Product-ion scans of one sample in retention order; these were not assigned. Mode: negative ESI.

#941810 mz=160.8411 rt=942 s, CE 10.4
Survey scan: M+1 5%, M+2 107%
{"peaks": [[160.8403,999],[145.8848,253],[116.8890,148],[115.0008,143]]}

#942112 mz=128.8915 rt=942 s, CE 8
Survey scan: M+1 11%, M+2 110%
{"peaks": [[128.8909,999],[128.9967,140]]}

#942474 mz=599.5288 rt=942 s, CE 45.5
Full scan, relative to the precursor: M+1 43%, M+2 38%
{"peaks": [[376.9798,999],[125.0899,987],[374.9873,969],[424.9853,890],[290.9849,763],[386.9480,675],[146.8701,668],[352.9801,666],[221.1241,642],[331.9385,610],[236.9922,599],[356.9880,572],[148.8571,559],[366.9865,540],[215.0488,539],[185.0003,532],[304.9809,513],[168.9960,511],[123.9720,502],[170.9890,493],[472.9841,478],[305.0005,470],[313.9812,465],[345.9767,463],[317.0091,462],[204.9875,457],[242.2144,448],[460.9903,445]]}

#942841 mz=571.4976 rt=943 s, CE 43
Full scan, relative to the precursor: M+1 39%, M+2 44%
{"peaks": [[304.9833,999],[464.9758,768],[241.2161,715],[146.8646,652],[415.9735,630],[532.9358,629],[222.8025,578],[153.0184,574],[216.9870,550],[398.0121,525],[408.9797,523],[166.9908,523],[341.9792,523],[162.9892,512],[215.0112,506],[130.8821,500],[205.0125,495],[376.8096,491],[148.8641,482],[380.9734,480],[318.9797,474],[348.9775,474],[366.9781,458],[461.9249,454],[452.9820,440],[204.8238,436],[342.9781,431],[359.9229,424]]}

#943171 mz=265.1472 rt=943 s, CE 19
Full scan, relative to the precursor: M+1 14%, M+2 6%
{"peaks": [[265.1463,999],[216.9895,527],[116.9948,216],[206.9875,208],[121.0288,162],[244.9857,148],[228.9885,140],[174.0942,140],[191.9857,120],[226.9924,117],[147.0045,116],[134.0651,109],[164.9948,100],[198.9779,100],[218.9832,95],[144.8688,95],[240.9865,90],[176.9968,86],[151.0394,84],[151.0223,81],[190.0069,74],[228.8355,72],[162.9969,72],[246.0177,69],[179.0325,68],[199.0122,65],[178.9943,64],[146.8586,63]]}

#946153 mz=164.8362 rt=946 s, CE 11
{"peaks": [[164.8334,999],[108.0203,451],[116.9944,410],[114.9958,406],[120.9904,356],[120.9366,338],[133.8788,295],[117.9957,210],[122.9281,193],[144.9903,109],[121.0130,102],[122.8895,97],[130.9211,64],[107.9670,61]]}

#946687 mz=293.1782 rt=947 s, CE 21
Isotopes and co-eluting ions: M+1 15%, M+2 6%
{"peaks": [[293.1778,999],[228.9910,333],[276.9894,231],[254.9783,181],[193.1600,125],[178.9934,120],[252.9878,116],[183.0091,113],[140.9939,112],[255.0177,109],[210.9976,101],[266.9867,97],[107.0288,95],[244.9863,94],[192.1147,94],[216.9857,92],[190.0577,90],[232.9703,88],[206.9818,88],[190.9891,86],[214.9973,84],[113.0058,82],[118.9921,78],[136.9866,72],[207.9902,72],[275.0073,70],[234.9809,67],[193.1364,66]]}

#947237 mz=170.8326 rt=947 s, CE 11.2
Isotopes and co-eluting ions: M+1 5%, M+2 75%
{"peaks": [[104.9946,999],[170.8338,752],[152.9934,397],[153.0068,289],[121.0080,229],[120.9899,183],[123.0171,168],[108.0542,154],[152.9755,140],[135.8969,132],[132.9965,122],[142.9723,114],[154.9932,110],[133.8732,105],[127.0034,99],[142.9919,70],[154.8590,63],[151.9995,33],[104.8743,22]]}

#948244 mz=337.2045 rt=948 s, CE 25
{"peaks": [[183.0117,999],[184.0184,297],[278.9850,295],[252.9881,209],[290.9860,199],[204.9892,191],[337.2043,175],[316.9847,172],[216.9884,162],[318.9826,161],[116.9958,154],[228.9918,132],[298.9906,123],[296.9748,113],[240.9870,111],[170.0025,105],[268.9809,97],[192.9847,97],[220.9843,87],[300.9904,84],[254.9855,80],[266.9819,75],[232.9821,72],[146.8660,68],[128.9944,67],[197.0257,67],[154.9905,67],[206.9889,63]]}

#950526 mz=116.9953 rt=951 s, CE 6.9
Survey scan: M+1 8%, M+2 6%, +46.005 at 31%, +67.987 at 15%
{"peaks": [[116.9956,999],[101.9108,97],[100.9221,75]]}

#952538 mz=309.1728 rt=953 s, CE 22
{"peaks": [[183.0116,999],[309.1725,436],[204.9895,240],[184.0174,224],[290.9882,200],[149.0952,180],[242.9864,160],[144.8693,142],[240.9880,116],[250.9955,110],[272.9945,103],[244.9821,102],[268.9852,97],[197.0255,90],[288.9848,73],[144.8582,72],[196.9977,67],[162.9979,62],[252.9863,61],[224.9945,60],[271.0133,56],[184.9981,55],[148.9967,53],[159.0052,52],[106.0375,50],[292.9958,50],[280.9867,49],[154.9897,49]]}

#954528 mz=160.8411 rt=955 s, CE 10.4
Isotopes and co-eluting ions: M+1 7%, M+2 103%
{"peaks": [[160.8419,999],[142.9813,203],[121.0286,136],[119.0106,114],[115.0015,101],[145.8890,66],[100.8976,42]]}

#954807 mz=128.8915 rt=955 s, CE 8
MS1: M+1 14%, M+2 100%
{"peaks": [[128.8916,999],[128.9937,319],[129.0168,189]]}

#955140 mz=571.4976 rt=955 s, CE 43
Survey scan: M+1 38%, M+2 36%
{"peaks": [[146.8631,999],[282.9989,756],[192.9896,695],[177.0156,680],[185.0055,668],[364.9775,636],[300.9935,513],[379.0015,508],[164.8450,490],[305.0138,448],[208.8414,445],[262.7884,445],[264.9918,443],[368.9723,442],[442.9824,440],[437.9545,434],[310.0002,425],[294.9835,422],[348.9757,416],[414.9823,410],[204.9826,405],[397.9780,393],[305.9896,388],[259.9960,386],[273.0074,386],[315.0011,376],[426.9835,368],[266.9661,365]]}

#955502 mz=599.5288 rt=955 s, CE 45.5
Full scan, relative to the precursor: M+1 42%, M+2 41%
{"peaks": [[376.9847,999],[160.8428,707],[278.9818,650],[334.9861,606],[125.0948,598],[366.9808,575],[272.9958,540],[377.9813,519],[148.8649,510],[414.9861,506],[146.8665,495],[417.0089,493],[326.9828,488],[151.1122,484],[320.9971,449],[424.9766,437],[187.0993,413],[118.9915,402],[338.9841,393],[166.0454,391],[220.0832,384],[368.9863,380],[111.0578,378],[352.9842,376],[165.0894,369],[213.1500,366],[391.9828,353],[112.9214,336]]}

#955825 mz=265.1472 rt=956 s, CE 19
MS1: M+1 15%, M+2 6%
{"peaks": [[265.1475,999],[216.9877,306],[244.9845,277],[152.9928,154],[146.8667,112],[240.9864,94],[202.9924,82],[107.8877,78],[220.0718,77],[154.9938,76],[197.0015,75],[178.9908,75],[248.9977,69],[148.0121,68],[222.9962,68],[133.9916,65],[246.9944,62],[116.9906,60],[150.8825,60],[150.8575,59],[246.9502,57],[137.0584,57],[224.9580,57],[187.0003,54],[220.9795,53],[147.0065,50],[179.0124,49],[226.9953,47]]}

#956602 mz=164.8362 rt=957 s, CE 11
{"peaks": [[164.8347,999],[114.9990,425],[144.9876,341],[111.0095,258],[116.9945,253],[136.8735,202],[117.1039,159],[132.8734,152],[148.9882,141],[110.9764,130],[122.8856,120],[131.8679,104],[117.9956,85]]}

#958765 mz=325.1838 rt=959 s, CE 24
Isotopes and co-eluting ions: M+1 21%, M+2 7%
{"peaks": [[325.1841,999],[183.0118,500],[184.0139,183],[304.9850,134],[149.0969,117],[238.0489,102],[190.9923,95],[242.9860,92],[119.0479,87],[305.9871,73],[216.9874,71],[306.9784,61],[240.9871,58],[210.9796,53],[116.9933,52],[228.9844,50],[237.0356,48],[266.9785,47],[170.0016,46],[238.9858,44],[265.1473,42],[148.8609,42],[137.0041,38],[120.9900,37],[209.0003,36],[286.0158,35],[264.9719,33],[266.1458,32]]}

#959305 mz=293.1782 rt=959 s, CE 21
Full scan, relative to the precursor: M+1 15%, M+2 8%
{"peaks": [[293.1778,999],[254.9843,199],[255.0047,155],[274.9951,141],[266.9829,134],[276.9854,131],[246.9974,122],[256.9840,119],[228.9897,115],[146.9848,111],[248.9983,109],[178.9891,104],[235.0004,94],[231.0113,91],[144.9863,91],[136.0885,89],[230.9757,88],[206.9830,85],[206.9522,83],[232.9823,81],[128.9969,80],[135.0441,78],[190.9874,76],[210.9841,72],[242.9810,72],[198.9899,70],[128.8902,66],[156.9632,66]]}

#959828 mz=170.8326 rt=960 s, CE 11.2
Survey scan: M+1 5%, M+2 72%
{"peaks": [[104.9954,999],[120.9890,677],[170.8316,525],[125.0024,342],[142.9930,260],[109.0661,254],[117.0025,201],[120.9671,186],[135.8886,177],[121.0095,140],[128.9893,101],[116.0397,83],[152.9929,75],[153.0358,70],[143.1889,61],[142.9140,52],[132.9738,30]]}

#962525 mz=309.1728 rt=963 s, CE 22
{"peaks": [[183.0113,999],[309.1721,401],[290.9858,274],[184.0185,209],[250.9909,175],[204.9906,175],[149.0956,168],[240.9880,96],[252.9892,94],[244.9841,85],[116.9942,78],[192.9897,77],[224.9921,75],[292.9822,74],[260.9967,72],[144.8679,69],[242.9879,67],[216.9889,67],[164.9957,65],[222.9992,62],[222.9803,61],[268.9880,60],[197.0263,59],[152.9933,59],[160.8443,59],[186.9974,55],[293.0031,51],[130.9898,51]]}

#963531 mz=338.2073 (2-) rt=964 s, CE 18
{"peaks": [[340.9855,999],[340.2010,910],[183.0109,583],[298.9919,557],[278.9899,505],[341.1943,374],[254.9851,329],[236.9908,294],[320.9877,273],[290.9875,265],[318.9886,240],[204.9879,209],[182.9837,204],[232.9861,201],[216.9881,200],[300.9917,198],[240.9894,188],[116.9962,187],[184.0203,187],[252.9853,169],[148.8620,162],[146.8631,161],[212.9777,160],[265.1472,153],[103.0000,152],[280.9803,149],[180.9928,137],[272.9839,135]]}

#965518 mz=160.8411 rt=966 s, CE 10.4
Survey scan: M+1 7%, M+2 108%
{"peaks": [[160.8407,999],[102.9936,228],[114.9993,173]]}

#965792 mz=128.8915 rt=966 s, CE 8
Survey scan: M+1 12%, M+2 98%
{"peaks": [[128.8901,999],[129.2737,49],[129.2579,24]]}

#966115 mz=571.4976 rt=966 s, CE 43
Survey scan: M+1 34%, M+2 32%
{"peaks": [[242.9872,999],[418.9665,773],[345.0002,666],[409.0221,585],[144.8700,555],[378.9823,523],[178.9932,519],[252.9909,508],[268.0114,496],[236.9939,490],[390.9432,467],[364.9873,465],[183.0213,417],[282.9970,404],[226.9955,397],[315.0056,387],[301.0130,363],[262.9704,360],[426.9946,358],[196.0155,354],[514.9977,340],[290.9792,339],[299.9985,330],[514.9741,328],[180.9875,324],[388.9718,323],[403.0020,321],[204.9876,317]]}

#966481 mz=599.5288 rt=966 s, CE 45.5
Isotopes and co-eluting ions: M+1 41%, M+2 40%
{"peaks": [[376.9847,999],[258.7613,773],[433.9550,707],[254.7401,706],[314.9805,682],[383.9719,661],[402.9818,642],[290.9882,633],[111.0820,631],[178.9926,620],[388.9498,595],[352.9803,594],[378.9739,579],[291.0026,577],[229.0008,566],[431.9613,552],[350.9752,544],[502.9738,541],[132.9891,538],[417.9990,527],[118.9916,522],[358.9940,518],[256.2366,500],[229.9851,490],[305.9882,479],[367.0048,460],[414.9961,458],[125.0982,449]]}

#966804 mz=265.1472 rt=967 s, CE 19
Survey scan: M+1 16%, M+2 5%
{"peaks": [[265.1475,999],[178.9927,266],[147.0072,185],[216.9885,165],[179.0341,140],[244.9764,114],[148.8613,109],[245.9911,91],[245.0035,89],[146.8655,88],[223.2052,86],[226.9922,85],[152.9900,76],[185.8683,70],[150.8606,67],[246.9907,66],[112.9875,61],[166.0293,55],[160.9997,52],[232.8348,51],[182.9884,51],[132.9912,49],[155.0121,49],[108.9897,48],[228.9883,48],[229.0040,48],[247.0181,48],[176.9904,45]]}

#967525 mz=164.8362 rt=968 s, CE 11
{"peaks": [[164.8383,999],[116.9923,802],[122.9352,382],[116.9756,329],[137.0134,270],[114.9955,236],[136.0138,229],[105.0332,211],[120.9901,154],[146.0152,150],[129.8722,99]]}

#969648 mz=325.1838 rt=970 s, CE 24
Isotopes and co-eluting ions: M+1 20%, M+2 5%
{"peaks": [[325.1842,999],[183.0118,433],[242.9899,55],[240.9914,53],[268.9878,48],[149.0228,42],[184.0213,36],[249.9827,36],[108.9877,35],[159.9969,35],[238.0473,32],[228.9808,30],[266.9993,29],[116.9936,29],[288.9852,29],[284.9908,29],[256.9856,28],[119.0461,28],[197.0358,28],[113.9786,27],[305.0024,27],[146.9718,27],[109.0079,26],[308.9854,25],[205.0126,25],[192.9894,24],[237.0503,24],[190.9932,24]]}

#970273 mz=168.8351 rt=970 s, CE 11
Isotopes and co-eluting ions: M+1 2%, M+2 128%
{"peaks": [[104.9954,999],[120.9915,487],[142.9920,279],[102.9990,261],[135.8969,245],[168.8340,183],[149.0019,166],[133.8669,161],[101.0047,132],[125.0259,128],[126.9994,104],[152.8679,99],[124.8816,85],[128.9888,67],[132.8706,62],[140.8815,61],[114.9957,58],[133.9027,52],[137.8646,38],[140.9985,37]]}

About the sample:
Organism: Homo sapiens
Mass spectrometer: Agilent 6550 QTOF
Method: RPLC negative mode
Clinical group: unexplained infertility
Material: follicular fluid
Sample: fertility status: UI; sample source: Follicular fluid
Study: Dysregulated Follicular Fluid Metabolism in Women with Unexplained Infertility
